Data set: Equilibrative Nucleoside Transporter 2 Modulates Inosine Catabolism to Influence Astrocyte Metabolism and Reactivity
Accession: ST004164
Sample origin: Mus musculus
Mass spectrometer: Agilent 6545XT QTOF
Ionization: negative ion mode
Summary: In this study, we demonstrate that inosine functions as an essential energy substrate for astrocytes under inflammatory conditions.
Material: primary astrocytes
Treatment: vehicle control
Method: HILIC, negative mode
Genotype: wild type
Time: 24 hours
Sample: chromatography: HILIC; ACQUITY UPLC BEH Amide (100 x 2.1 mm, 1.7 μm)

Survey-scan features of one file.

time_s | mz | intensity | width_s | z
686 | 463.4 | 4.0e2 | 6 | -
687 | 550.1 | 4.9e2 | 58 | -
687 | 467.0 | 7.6e2 | 26 | -
687 | 456.3 | 5.8e2 | 18 | -
688 | 426.1 | 8.5e2 | 40 | -
688 | 237.6 | 5.2e2 | 55 | -
688 | 454.1 | 4.4e2 | 8 | -
689 | 347.1 | 3.8e2 | 3 | -
689 | 79.0 | 7.2e2 | 9 | -
689 | 456.1 | 6.5e2 | 37 | -
690 | 251.0 | 5.4e2 | 41 | -
690 | 147.0 | 9.2e2 | 3 | -
690 | 396.9 | 5.3e2 | 4 | -
690 | 373.1 | 4.1e2 | 52 | -
691 | 417.1 | 6.8e2 | 91 | -
691 | 623.1 | 4.6e2 | 58 | -
691 | 282.7 | 4.2e2 | 16 | -
692 | 164.0 | 1.9e3 | 62 | -
692 | 252.0 | 1.2e3 | 60 | -
692 | 234.0 | 8.5e2 | 21 | -
692 | 120.0 | 8.2e2 | 18 | -
692 | 208.0 | 6.5e2 | 49 | -
692 | 471.3 | 4.4e2 | 33 | -
693 | 372.1 | 5.1e2 | 81 | -
693 | 163.1 | 4.6e2 | 45 | -
693 | 550.8 | 4.6e2 | 36 | -
693 | 608.6 | 4.0e2 | 14 | -
693 | 475.1 | 3.8e2 | 5 | -
693 | 463.0 | 7.6e2 | 10 | -
693 | 434.1 | 4.3e2 | 11 | -
694 | 489.4 | 7.5e2 | 63 | -
694 | 489.7 | 5.7e2 | 71 | -
694 | 281.1 | 4.7e2 | 59 | -
694 | 312.0 | 3.9e2 | 4 | -
694 | 381.7 | 5.2e2 | 32 | -
695 | 445.0 | 3.8e2 | 10 | -
696 | 272.1 | 4.5e2 | 84 | -
696 | 234.0 | 7.4e2 | 3 | -
697 | 426.6 | 4.9e2 | 28 | -
697 | 396.9 | 3.8e2 | 4 | -
